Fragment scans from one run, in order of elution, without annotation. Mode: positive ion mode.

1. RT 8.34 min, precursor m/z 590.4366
peaks = [(534.2556, 18), (533.2551, 53), (429.3778, 21), (411.3673, 29), (397.2242, 83), (380.2157, 19), (379.2113, 81), (323.1482, 46), (295.1529, 26), (245.1039, 38), (233.0927, 20), (227.0913, 39), (189.0408, 20), (180.9905, 72), (175.1333, 72), (171.0300, 31), (151.1136, 18), (143.0346, 75), (117.0907, 100), (108.0874, 22), (99.0816, 31), (87.0443, 31)]

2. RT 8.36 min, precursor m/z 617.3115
peaks = [(617.3105, 100), (615.4327, 4), (613.9235, 8), (561.2471, 13), (558.0212, 5), (543.2360, 8), (540.0110, 17), (487.1732, 4), (477.9888, 8), (475.9971, 4), (393.9723, 4), (389.1718, 13), (351.1434, 4), (333.1060, 5), (331.0955, 6), (316.1016, 4), (315.0994, 33), (275.0307, 6), (269.1377, 27), (259.0347, 13), (179.0683, 12), (177.0293, 4)]

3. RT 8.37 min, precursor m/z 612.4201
peaks = [(612.4191, 100), (610.4136, 2), (609.9084, 2), (609.3804, 2), (609.3384, 3), (561.2452, 3), (543.2350, 2), (447.2982, 3), (389.2535, 2), (389.1681, 1), (331.0917, 1), (315.0992, 6), (313.2005, 2), (269.1359, 4), (259.0313, 2), (233.1729, 2), (199.0026, 2), (180.9881, 4), (175.1358, 2), (155.0696, 2), (117.0916, 4), (99.0086, 2)]

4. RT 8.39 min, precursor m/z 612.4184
peaks = [(612.4171, 100), (609.3947, 4), (609.3438, 3), (561.2404, 3), (515.2419, 2), (505.3350, 2), (447.2958, 2), (409.1262, 3), (389.2497, 3), (389.1699, 5), (333.1108, 3), (331.2120, 2), (315.0977, 5), (313.1981, 2), (275.0295, 3), (269.1390, 7), (259.0361, 5), (180.9899, 7), (179.0679, 3), (167.0661, 3), (117.0922, 3), (99.0084, 2)]

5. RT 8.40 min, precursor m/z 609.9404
peaks = [(608.3783, 58), (607.4193, 61), (563.3773, 44), (505.3359, 51), (465.1893, 25), (409.1337, 32), (389.2567, 54), (313.1995, 34), (297.0019, 27), (283.2632, 40), (278.2220, 30), (277.2144, 45), (233.1823, 32), (209.0590, 34), (180.9897, 100), (175.1342, 53), (173.0794, 26), (157.1231, 29), (157.1014, 30), (155.0719, 37), (117.0920, 87), (99.0074, 56)]

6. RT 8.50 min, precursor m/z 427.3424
peaks = [(427.3413, 100), (425.3519, 3), (424.4873, 2), (409.3428, 2), (383.3309, 2), (269.1884, 3), (182.9971, 2), (180.9898, 3), (166.0872, 7), (162.9776, 2), (152.9971, 4), (145.0998, 3), (135.1160, 3), (131.0843, 2), (121.0666, 2), (120.0809, 17), (81.0727, 2)]

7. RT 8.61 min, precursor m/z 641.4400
peaks = [(641.4390, 100), (638.4321, 1), (621.4193, 1), (563.3754, 1), (506.3430, 1), (505.3356, 3), (448.2978, 1), (447.2969, 2), (429.2829, 1), (389.2528, 3), (371.2431, 1), (337.1021, 5), (325.1977, 5), (313.2011, 1), (303.1421, 1), (233.1745, 2), (175.1323, 2), (157.1199, 1), (157.1044, 1), (149.0596, 1), (117.0908, 3), (99.0813, 1)]

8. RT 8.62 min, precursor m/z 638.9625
peaks = [(637.4332, 18), (637.3591, 19), (636.4261, 29), (635.4193, 19), (621.4200, 29), (563.3781, 34), (505.3322, 41), (448.2975, 13), (447.2925, 52), (390.2499, 15), (389.2535, 38), (337.1050, 57), (331.2027, 19), (325.2007, 100), (313.1985, 16), (255.1617, 17), (233.1754, 32), (186.1254, 23), (175.1321, 47), (157.1043, 31), (117.0917, 82), (115.0747, 15)]

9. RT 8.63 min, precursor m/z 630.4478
peaks = [(627.4273, 22), (621.4218, 27), (563.3788, 43), (505.3354, 61), (448.2978, 17), (447.2946, 78), (390.2547, 12), (389.2513, 61), (371.2428, 17), (335.2228, 36), (333.2033, 12), (331.2085, 24), (313.1986, 25), (233.1745, 19), (175.1335, 65), (157.1226, 18), (157.1047, 12), (117.0915, 100), (115.0754, 17), (108.0858, 13), (99.0816, 16), (87.0448, 16)]

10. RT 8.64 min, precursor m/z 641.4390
peaks = [(641.4389, 100), (639.3817, 1), (622.4239, 1), (621.4264, 1), (563.3846, 2), (506.3444, 1), (505.3361, 3), (448.2995, 2), (447.2937, 4), (390.2536, 1), (389.2528, 3), (338.1054, 1), (337.1031, 5), (326.2045, 2), (325.2008, 5), (313.1972, 1), (233.1722, 2), (186.1222, 1), (175.1355, 2), (157.1012, 1), (117.0910, 3), (115.0747, 1)]

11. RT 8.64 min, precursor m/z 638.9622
peaks = [(637.4379, 20), (636.4192, 16), (635.4227, 48), (621.4179, 31), (563.3672, 16), (505.3385, 29), (447.2935, 59), (389.2561, 32), (371.2408, 28), (338.1108, 17), (337.1057, 69), (331.2072, 26), (326.2048, 18), (325.1996, 100), (313.2029, 29), (233.1747, 16), (186.1235, 20), (175.1334, 41), (157.1062, 20), (117.0913, 49), (115.0759, 14), (81.0334, 14)]

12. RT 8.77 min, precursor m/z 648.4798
peaks = [(646.5096, 1), (646.4359, 1), (645.4976, 2), (645.4514, 2), (338.1126, 10), (337.1068, 100), (337.0435, 2), (291.2162, 1), (264.2706, 1), (251.1912, 1), (233.1795, 3), (175.1349, 8), (175.1122, 1), (166.1306, 1), (157.1229, 4), (137.1059, 2), (118.0955, 2), (117.0920, 13), (115.0759, 3), (108.0852, 6), (99.0813, 5), (87.0448, 4)]

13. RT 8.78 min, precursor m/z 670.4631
peaks = [(670.4638, 100), (668.4548, 1), (667.4601, 1), (621.4252, 1), (563.3824, 2), (505.3396, 2), (448.3018, 1), (447.2903, 3), (389.2545, 3), (371.2511, 1), (365.1378, 2), (325.2017, 2), (313.2015, 1), (277.2206, 1), (255.1608, 1), (233.1742, 1), (215.1460, 1), (186.1242, 1), (175.1352, 3), (157.1029, 1), (117.0922, 3), (109.0641, 1)]

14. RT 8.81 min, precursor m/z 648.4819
peaks = [(646.5065, 2), (645.4951, 4), (645.4009, 1), (367.2752, 2), (338.1110, 11), (337.1072, 100), (309.2293, 3), (297.0092, 2), (278.9916, 3), (233.1764, 6), (176.1380, 2), (175.1344, 14), (157.1233, 11), (137.1083, 3), (118.0958, 1), (117.0910, 23), (115.0757, 7), (108.0870, 10), (99.0814, 5), (97.0655, 1), (87.0450, 12), (79.0646, 1)]

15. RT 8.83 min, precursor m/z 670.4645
peaks = [(670.4639, 100), (622.4313, 1), (621.4216, 2), (564.3894, 1), (563.3853, 2), (506.3406, 1), (505.3380, 2), (448.2990, 1), (447.2976, 3), (407.2104, 2), (389.2584, 2), (371.2441, 1), (365.1369, 1), (331.2088, 1), (325.2025, 1), (313.2009, 1), (186.1234, 1), (175.1335, 3), (157.1243, 1), (157.1047, 1), (117.0910, 3), (99.0805, 1)]

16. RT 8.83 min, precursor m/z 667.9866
peaks = [(665.4360, 22), (622.4227, 16), (621.4263, 44), (563.3820, 55), (505.3398, 70), (448.2993, 18), (447.3006, 62), (429.2883, 17), (389.2556, 66), (366.1418, 16), (365.1400, 23), (331.2114, 27), (325.1998, 20), (313.1994, 44), (233.1745, 49), (186.1261, 34), (175.1332, 86), (157.1236, 22), (157.1050, 33), (117.0906, 100), (115.0765, 20), (87.0460, 15)]

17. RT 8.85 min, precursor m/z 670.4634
peaks = [(670.4635, 100), (667.5131, 1), (621.4251, 2), (617.3038, 1), (563.3808, 1), (506.3430, 1), (505.3372, 3), (447.2945, 3), (407.2069, 4), (389.2500, 2), (371.2449, 1), (365.1349, 1), (331.2144, 2), (325.1993, 2), (313.1989, 1), (233.1772, 2), (186.1278, 2), (175.1341, 2), (157.1234, 1), (117.0916, 4), (115.0753, 2), (99.0826, 1)]

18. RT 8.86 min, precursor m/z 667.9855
peaks = [(665.4642, 23), (622.4314, 25), (621.4253, 63), (563.3828, 28), (506.3475, 26), (505.3398, 73), (447.2947, 87), (429.2833, 26), (407.2037, 43), (389.2562, 91), (365.1364, 52), (331.2143, 40), (325.1976, 25), (313.2017, 30), (278.9901, 25), (233.1749, 34), (186.1251, 35), (175.1333, 100), (157.1232, 31), (157.1056, 47), (117.0914, 82), (115.0759, 40)]

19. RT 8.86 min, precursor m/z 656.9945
peaks = [(621.4241, 46), (619.4089, 15), (563.3810, 48), (561.3641, 17), (506.3465, 16), (505.3407, 74), (447.2954, 75), (389.2544, 84), (371.2430, 14), (331.2094, 31), (313.2009, 30), (279.1253, 20), (255.1596, 16), (251.1290, 16), (233.1762, 33), (175.1337, 55), (157.1202, 25), (137.1074, 15), (117.0915, 98), (115.0753, 100), (108.0862, 18), (99.0795, 25)]

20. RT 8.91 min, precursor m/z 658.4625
peaks = [(655.4396, 16), (619.4125, 11), (561.3687, 10), (505.3433, 9), (503.3221, 16), (445.2831, 17), (401.2209, 10), (389.2507, 13), (387.2355, 26), (383.2075, 13), (369.2239, 13), (329.1968, 11), (323.0796, 15), (311.1857, 19), (305.0683, 19), (277.0754, 15), (213.1120, 15), (175.1312, 15), (173.1163, 11), (117.0913, 20), (115.0761, 100), (97.0653, 11)]

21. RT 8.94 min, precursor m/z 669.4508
peaks = [(669.4510, 100), (667.4230, 2), (666.4382, 3), (459.3227, 2), (387.2432, 2), (365.1372, 10), (325.1987, 7), (313.1945, 2), (279.2347, 2), (275.1628, 4), (271.0782, 3), (233.0283, 2), (225.0726, 2), (215.0182, 6), (197.0074, 13), (187.0229, 6), (185.1160, 3), (178.9985, 4), (169.0126, 6), (151.0017, 4), (143.1048, 2), (115.0746, 8)]

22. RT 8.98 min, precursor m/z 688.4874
peaks = [(686.4467, 16), (679.4626, 31), (621.4153, 33), (564.3806, 17), (563.3777, 44), (506.3354, 15), (505.3293, 52), (447.2921, 78), (429.2773, 15), (389.2519, 65), (371.2392, 17), (331.2071, 25), (313.1983, 18), (233.1751, 47), (186.1231, 30), (175.1321, 88), (157.1218, 27), (157.1049, 21), (117.0904, 100), (115.0759, 20), (108.0857, 20), (99.0799, 30)]

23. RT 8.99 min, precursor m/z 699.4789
peaks = [(699.4791, 100), (696.4681, 1), (679.4622, 2), (621.4200, 1), (563.3769, 3), (506.3376, 1), (505.3333, 4), (447.2911, 4), (390.2542, 1), (389.2509, 4), (371.2398, 1), (331.2061, 2), (313.1984, 1), (291.2173, 1), (255.1566, 1), (233.1734, 2), (186.1223, 2), (184.0727, 4), (175.1313, 3), (157.1218, 1), (157.1019, 1), (117.0904, 5)]

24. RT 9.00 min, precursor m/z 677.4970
peaks = [(675.4834, 3), (367.1378, 3), (366.1402, 23), (365.1354, 100), (338.1050, 7), (337.1030, 40), (309.2272, 3), (291.2146, 3), (243.0989, 2), (233.1736, 6), (175.1316, 19), (166.1276, 2), (157.1216, 13), (137.1068, 8), (117.0900, 25), (115.0751, 9), (108.0851, 14), (101.0956, 2), (99.0807, 11), (87.0439, 11), (79.0645, 2), (59.0518, 2)]

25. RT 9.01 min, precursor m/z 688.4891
peaks = [(679.4611, 32), (622.4247, 14), (621.4208, 38), (564.3812, 16), (563.3765, 38), (506.3383, 16), (505.3353, 46), (448.2953, 13), (447.2931, 73), (389.2513, 74), (371.2430, 11), (331.2089, 22), (313.1973, 23), (233.1750, 35), (186.1240, 14), (175.1320, 66), (157.1222, 23), (157.1032, 20), (117.0908, 100), (115.0744, 22), (108.0859, 18), (99.0804, 20)]

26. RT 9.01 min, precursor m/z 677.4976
peaks = [(675.4576, 2), (425.3125, 3), (367.2674, 3), (367.1452, 2), (366.1391, 18), (365.1358, 100), (338.1087, 9), (337.1043, 43), (309.2301, 3), (250.1167, 2), (233.1736, 11), (176.1369, 4), (175.1319, 15), (166.1272, 6), (157.1220, 13), (137.1059, 8), (117.0911, 31), (115.0752, 8), (108.0859, 19), (101.0954, 3), (99.0794, 6), (87.0439, 15)]

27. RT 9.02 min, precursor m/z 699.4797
peaks = [(699.4788, 100), (679.4663, 2), (622.4236, 1), (621.4182, 2), (563.3779, 3), (506.3369, 1), (505.3338, 3), (503.3172, 1), (447.2914, 4), (445.2803, 1), (389.2497, 3), (331.2100, 1), (313.1986, 2), (233.1747, 2), (215.1439, 1), (186.1229, 2), (184.0723, 3), (177.1174, 1), (175.1322, 4), (157.1040, 2), (117.0904, 5), (81.0319, 1)]

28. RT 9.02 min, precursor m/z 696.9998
peaks = [(695.4681, 36), (694.4615, 32), (693.4547, 27), (679.4606, 44), (622.4201, 17), (621.4186, 41), (563.3788, 43), (506.3386, 19), (505.3369, 56), (447.2924, 84), (389.2502, 64), (331.2098, 20), (313.1997, 21), (233.1740, 50), (215.1440, 17), (186.1226, 36), (175.1320, 68), (157.1194, 20), (157.1050, 23), (117.0904, 100), (115.0745, 18), (99.0794, 14)]

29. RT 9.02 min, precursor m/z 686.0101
peaks = [(679.4598, 36), (622.4237, 14), (621.4196, 51), (564.3790, 20), (563.3744, 54), (561.3641, 14), (506.3404, 13), (505.3344, 62), (448.2931, 19), (447.2926, 85), (389.2513, 74), (371.2400, 18), (331.2069, 27), (313.1971, 31), (255.1551, 12), (233.1742, 43), (186.1232, 19), (175.1329, 78), (157.1195, 38), (117.0902, 100), (115.0747, 24), (99.0793, 18)]

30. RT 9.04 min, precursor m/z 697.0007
peaks = [(695.4716, 25), (694.4628, 55), (693.4560, 73), (679.4617, 37), (621.4173, 44), (563.3745, 54), (506.3360, 23), (505.3352, 72), (447.2914, 68), (390.2534, 17), (389.2498, 55), (331.2082, 27), (313.1956, 28), (233.1736, 33), (215.1460, 23), (186.1243, 28), (175.1323, 72), (157.1213, 32), (157.1016, 23), (117.0908, 100), (115.0755, 30), (99.0805, 23)]

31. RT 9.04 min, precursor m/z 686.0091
peaks = [(679.4622, 36), (622.4247, 16), (621.4164, 48), (564.3815, 25), (563.3766, 52), (506.3370, 16), (505.3320, 71), (448.2956, 16), (447.2926, 84), (389.2506, 82), (387.2361, 16), (371.2396, 19), (331.2076, 29), (313.1955, 29), (233.1740, 37), (186.1234, 24), (175.1328, 78), (157.1217, 31), (157.1045, 26), (117.0904, 100), (115.0750, 62), (99.0807, 24)]

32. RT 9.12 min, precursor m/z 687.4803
peaks = [(685.4616, 18), (684.9596, 49), (684.4529, 49), (561.3584, 12), (505.3366, 12), (503.3191, 21), (447.2914, 14), (446.2833, 8), (445.2785, 25), (387.2361, 20), (329.1949, 15), (313.1967, 9), (311.1800, 18), (185.1150, 10), (175.1305, 10), (173.1160, 11), (157.1183, 13), (156.0961, 14), (117.0896, 11), (115.0748, 100), (99.0801, 8), (97.0646, 13)]

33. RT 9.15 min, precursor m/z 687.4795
peaks = [(685.9623, 11), (685.4570, 35), (684.9580, 81), (684.8664, 3), (684.4522, 100), (679.4585, 2), (661.9582, 3), (661.4572, 3), (619.4037, 2), (563.3850, 2), (503.3232, 6), (447.2930, 4), (445.2771, 6), (389.2469, 3), (387.2352, 8), (329.1896, 3), (311.1870, 2), (173.1169, 3), (117.0918, 3), (115.0749, 20), (108.0848, 3), (99.0814, 2)]

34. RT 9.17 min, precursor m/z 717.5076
peaks = [(679.4686, 28), (622.4196, 20), (621.4135, 38), (563.3737, 53), (506.3390, 23), (505.3342, 53), (467.3073, 18), (448.2994, 19), (447.2924, 78), (409.2661, 19), (389.2517, 65), (371.2431, 19), (331.2092, 24), (233.1738, 40), (186.1215, 27), (175.1322, 81), (157.1199, 32), (157.1040, 26), (117.0903, 100), (115.0752, 22), (108.0862, 23), (99.0799, 20)]

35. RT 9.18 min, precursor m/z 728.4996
peaks = [(728.5005, 100), (726.5029, 4), (726.1667, 5), (725.9679, 1), (725.8333, 11), (725.4933, 10), (724.9709, 6), (679.4572, 2), (621.4146, 3), (563.3769, 4), (505.3337, 5), (447.2924, 5), (389.2489, 4), (331.2047, 1), (313.1989, 2), (233.1736, 3), (186.1233, 2), (184.0712, 3), (175.1324, 4), (157.1202, 2), (157.1031, 2), (117.0896, 5)]

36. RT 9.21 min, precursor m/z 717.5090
peaks = [(680.4663, 19), (679.4600, 38), (621.4180, 50), (564.3775, 21), (563.3771, 60), (506.3367, 19), (505.3331, 65), (448.2974, 20), (447.2926, 88), (389.2492, 69), (371.2412, 17), (331.2083, 32), (313.1987, 32), (233.1736, 46), (186.1233, 18), (175.1321, 77), (157.1220, 36), (157.1036, 31), (117.0903, 100), (115.0749, 28), (108.0853, 17), (99.0799, 21)]

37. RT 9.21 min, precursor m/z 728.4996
peaks = [(728.5000, 100), (726.5016, 2), (726.1680, 4), (725.8341, 5), (725.4981, 6), (724.9727, 2), (679.4600, 3), (622.4235, 1), (621.4197, 3), (563.3771, 4), (505.3341, 4), (448.2970, 1), (447.2933, 5), (389.2502, 4), (331.2073, 1), (313.1993, 2), (233.1743, 2), (186.1233, 2), (184.0736, 1), (175.1314, 3), (157.1030, 3), (117.0907, 4)]

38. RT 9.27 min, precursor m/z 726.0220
peaks = [(724.4625, 23), (724.4044, 27), (723.3924, 57), (679.4586, 50), (621.4205, 63), (564.3829, 23), (563.3759, 70), (505.3344, 75), (448.2978, 35), (447.2937, 100), (445.2789, 24), (389.2490, 75), (387.2327, 25), (331.2107, 32), (313.1977, 38), (233.1749, 39), (186.1243, 45), (175.1322, 73), (157.1041, 48), (117.0901, 93), (115.0751, 47), (99.0803, 26)]

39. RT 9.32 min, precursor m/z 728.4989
peaks = [(728.4984, 100), (726.9850, 4), (726.8359, 6), (726.5022, 21), (726.4039, 3), (726.1659, 29), (725.8352, 46), (725.5013, 39), (725.3968, 11), (679.4551, 5), (621.4178, 3), (570.4717, 3), (563.3688, 4), (505.3360, 4), (447.2924, 5), (445.2773, 3), (389.2445, 4), (387.2374, 3), (184.0713, 6), (175.1324, 3), (117.0900, 4), (115.0745, 4)]

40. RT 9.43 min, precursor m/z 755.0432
peaks = [(737.5010, 46), (680.4650, 21), (679.4604, 55), (621.4188, 67), (564.3815, 26), (563.3760, 82), (505.3340, 90), (448.2952, 25), (447.2903, 100), (389.2513, 78), (371.2386, 23), (331.2090, 30), (313.1975, 29), (291.2158, 21), (233.1742, 49), (186.1235, 60), (175.1321, 75), (157.1214, 27), (157.1025, 54), (117.0900, 95), (115.0748, 23), (99.0804, 22)]

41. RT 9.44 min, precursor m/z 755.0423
peaks = [(737.5043, 48), (680.4623, 26), (679.4587, 61), (622.4213, 28), (621.4189, 72), (563.3768, 75), (506.3387, 31), (505.3340, 85), (448.2945, 29), (447.2914, 100), (389.2509, 81), (331.2090, 32), (313.1982, 25), (233.1739, 39), (215.1438, 23), (186.1231, 41), (175.1322, 79), (157.1219, 40), (157.1028, 44), (117.0903, 89), (115.0748, 28), (99.0799, 26)]

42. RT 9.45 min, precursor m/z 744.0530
peaks = [(737.5009, 44), (679.4599, 53), (621.4180, 68), (563.3763, 73), (506.3365, 21), (505.3338, 74), (503.3178, 23), (448.2973, 24), (447.2918, 95), (389.2502, 86), (387.2340, 22), (371.2392, 22), (331.2087, 25), (313.1986, 32), (233.1739, 48), (186.1226, 32), (175.1320, 89), (157.1208, 38), (157.1048, 30), (117.0905, 100), (115.0745, 65), (99.0797, 32)]

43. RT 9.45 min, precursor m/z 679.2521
peaks = [(677.4601, 5), (464.2785, 3), (367.1420, 3), (366.1385, 27), (365.1359, 100), (338.1080, 8), (337.1038, 45), (243.0975, 1)]

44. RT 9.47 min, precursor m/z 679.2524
peaks = [(677.4596, 4), (464.2827, 3), (367.1420, 3), (366.1385, 23), (365.1357, 100), (339.1065, 1), (338.1088, 9), (337.1040, 50), (337.0352, 1), (243.0985, 1)]

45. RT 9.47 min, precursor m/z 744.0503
peaks = [(742.5028, 37), (737.5002, 39), (679.4593, 50), (621.4198, 51), (563.3766, 55), (561.3624, 22), (505.3340, 72), (503.3184, 27), (447.2912, 78), (445.2768, 35), (389.2517, 73), (387.2371, 33), (331.2087, 29), (313.1959, 22), (233.1743, 44), (186.1240, 23), (175.1322, 82), (157.1212, 32), (157.1030, 29), (117.0909, 94), (115.0749, 100), (99.0801, 33)]

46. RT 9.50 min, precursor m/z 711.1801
peaks = [(679.4608, 12), (621.4153, 17), (563.3766, 17), (505.3391, 11), (447.2919, 13), (366.1385, 68), (365.1361, 100), (337.1072, 9), (291.2159, 8), (262.2511, 14), (233.1728, 20), (186.1219, 10), (175.1322, 32), (166.1267, 8), (157.1214, 22), (137.1055, 18), (117.0905, 41), (115.0755, 11), (108.0856, 31), (101.0599, 11), (99.0809, 21), (87.0437, 23)]

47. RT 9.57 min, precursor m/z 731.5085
peaks = [(729.4982, 4), (679.4565, 4), (621.4229, 7), (591.3696, 5), (533.3267, 8), (505.3421, 5), (475.2893, 14), (417.2447, 12), (359.2029, 6), (341.1925, 7), (261.1741, 5), (233.1719, 6), (203.1299, 5), (200.1217, 5), (185.0720, 5), (184.0729, 100), (175.1314, 11), (157.1209, 10), (117.0901, 17), (115.0752, 11), (99.0806, 5), (87.0444, 31)]

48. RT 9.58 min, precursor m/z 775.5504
peaks = [(737.4987, 30), (680.4642, 20), (679.4594, 54), (622.4174, 19), (621.4188, 47), (563.3766, 64), (506.3395, 24), (505.3360, 73), (448.2947, 22), (447.2924, 84), (390.2515, 20), (389.2517, 81), (331.2084, 26), (313.1969, 20), (233.1752, 42), (186.1229, 39), (175.1323, 71), (157.1218, 33), (157.1027, 33), (117.0907, 100), (115.0749, 36), (99.0797, 23)]

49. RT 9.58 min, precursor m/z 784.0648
peaks = [(737.5011, 39), (679.4628, 43), (622.4249, 26), (621.4172, 69), (564.3822, 24), (563.3756, 58), (506.3392, 24), (505.3349, 80), (447.2926, 74), (389.2513, 69), (313.1970, 23), (233.1743, 47), (215.1454, 23), (186.1244, 43), (184.0724, 31), (175.1324, 96), (157.1213, 28), (157.1030, 25), (117.0901, 100), (115.0750, 37), (108.0857, 22), (99.0807, 29)]

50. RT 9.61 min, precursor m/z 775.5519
peaks = [(737.5068, 39), (680.4636, 22), (679.4594, 47), (622.4224, 20), (621.4177, 54), (564.3800, 22), (563.3776, 64), (506.3386, 22), (505.3334, 70), (448.2948, 18), (447.2934, 75), (389.2502, 75), (331.2078, 27), (313.1968, 18), (233.1750, 42), (186.1236, 31), (175.1327, 84), (157.1203, 38), (157.1041, 34), (117.0905, 100), (115.0747, 41), (99.0802, 22)]

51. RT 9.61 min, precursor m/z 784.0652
peaks = [(737.5040, 58), (680.4639, 32), (679.4604, 67), (621.4183, 72), (564.3769, 25), (563.3758, 83), (506.3383, 23), (505.3333, 88), (471.3090, 24), (448.2985, 26), (447.2930, 100), (389.2505, 63), (331.2091, 29), (233.1743, 63), (215.1435, 23), (186.1230, 57), (175.1322, 89), (157.1206, 45), (157.1035, 50), (117.0906, 98), (115.0750, 36), (99.0804, 29)]

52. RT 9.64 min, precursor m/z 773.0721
peaks = [(738.5032, 19), (737.5041, 37), (679.4589, 55), (621.4198, 58), (564.3811, 19), (563.3773, 74), (561.3619, 19), (506.3386, 18), (505.3337, 84), (447.2923, 79), (445.2762, 18), (389.2505, 80), (387.2345, 18), (331.2061, 32), (313.1982, 23), (233.1733, 45), (186.1240, 31), (175.1324, 76), (157.1207, 35), (157.1037, 24), (117.0905, 100), (115.0747, 48)]

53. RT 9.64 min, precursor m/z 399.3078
peaks = [(399.3070, 100), (397.2866, 4), (396.4579, 20), (163.0773, 4), (105.0294, 4)]

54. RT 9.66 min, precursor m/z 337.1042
peaks = [(337.1042, 100), (335.1861, 9)]

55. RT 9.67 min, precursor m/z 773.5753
peaks = [(772.0239, 55), (771.5169, 66), (737.5036, 51), (679.4612, 63), (621.4167, 66), (563.3773, 82), (505.3352, 90), (503.3177, 35), (447.2923, 98), (445.2780, 32), (389.2505, 89), (387.2342, 30), (331.2084, 29), (313.1980, 28), (233.1743, 47), (186.1232, 27), (175.1320, 86), (157.1214, 41), (157.1030, 38), (117.0900, 100), (115.0749, 78), (99.0807, 34)]

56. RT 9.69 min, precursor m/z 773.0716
peaks = [(771.5158, 100), (737.4995, 23), (679.4625, 22), (621.4192, 29), (563.3781, 33), (561.3599, 12), (505.3340, 40), (503.3188, 18), (447.2920, 40), (445.2763, 20), (389.2506, 45), (387.2318, 15), (313.1983, 13), (233.1739, 24), (186.1231, 11), (175.1326, 38), (157.1208, 22), (157.1050, 15), (117.0902, 50), (115.0749, 49), (99.0802, 13), (87.0435, 12)]

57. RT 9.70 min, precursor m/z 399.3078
peaks = [(399.3087, 100), (397.4635, 11), (396.4583, 15), (243.2879, 5)]

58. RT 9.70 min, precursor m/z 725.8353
peaks = [(725.8326, 100), (679.4582, 9), (621.4159, 8), (563.3748, 6), (525.3534, 7), (505.3348, 10), (496.3320, 10), (467.8050, 5), (447.2888, 8), (438.7947, 6), (438.2870, 10), (409.2697, 8), (389.2446, 6), (380.2449, 8), (351.2271, 5), (342.2174, 5), (233.1729, 5), (175.1313, 8), (117.0899, 18), (115.0757, 5), (99.0805, 5), (87.0418, 5)]

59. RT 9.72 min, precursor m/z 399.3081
peaks = [(399.3066, 100), (397.4625, 5), (396.4576, 14)]

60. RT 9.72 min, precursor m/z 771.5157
peaks = [(771.5183, 100), (737.5040, 7), (679.4620, 7), (621.4194, 7), (564.3774, 3), (563.3757, 7), (561.3610, 4), (505.3327, 9), (503.3160, 3), (447.2916, 9), (445.2751, 6), (389.2507, 10), (233.1730, 4), (200.1204, 4), (175.1318, 10), (157.1217, 7), (157.1045, 4), (117.0896, 11), (115.0753, 15), (99.0796, 4), (87.0443, 8), (81.0319, 4)]

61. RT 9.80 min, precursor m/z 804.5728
peaks = [(802.8865, 64), (795.5460, 41), (738.5076, 26), (737.4993, 54), (679.4596, 66), (621.4175, 65), (563.3768, 73), (506.3364, 27), (505.3355, 90), (447.2917, 100), (389.2489, 85), (331.2086, 36), (313.1989, 27), (233.1742, 63), (186.1226, 42), (175.1320, 96), (157.1199, 51), (157.1059, 38), (117.0905, 100), (115.0750, 36), (108.0860, 26), (99.0805, 32)]

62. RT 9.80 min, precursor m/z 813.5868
peaks = [(795.5414, 38), (737.5063, 58), (680.4579, 29), (679.4610, 76), (622.4268, 26), (621.4209, 70), (563.3777, 84), (505.3326, 100), (448.2972, 23), (447.2921, 71), (389.2499, 60), (331.2083, 22), (313.1970, 29), (233.1726, 45), (215.1467, 23), (186.1244, 66), (175.1321, 71), (157.1205, 30), (157.1040, 29), (117.0907, 89), (115.0756, 26), (99.0800, 25)]

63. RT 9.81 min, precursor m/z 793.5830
peaks = [(525.3547, 12), (505.3372, 9), (496.3328, 11), (467.3094, 10), (438.2904, 13), (389.2504, 10), (367.2704, 12), (309.2263, 12), (291.2166, 16), (233.1736, 50), (176.1324, 10), (175.1323, 91), (166.1279, 26), (157.1218, 50), (137.1062, 28), (117.0901, 100), (115.0749, 61), (108.0854, 68), (101.0948, 10), (99.0806, 33), (97.0640, 9), (87.0439, 44)]

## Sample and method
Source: Homo sapiens
Mass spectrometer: maXis
Preparation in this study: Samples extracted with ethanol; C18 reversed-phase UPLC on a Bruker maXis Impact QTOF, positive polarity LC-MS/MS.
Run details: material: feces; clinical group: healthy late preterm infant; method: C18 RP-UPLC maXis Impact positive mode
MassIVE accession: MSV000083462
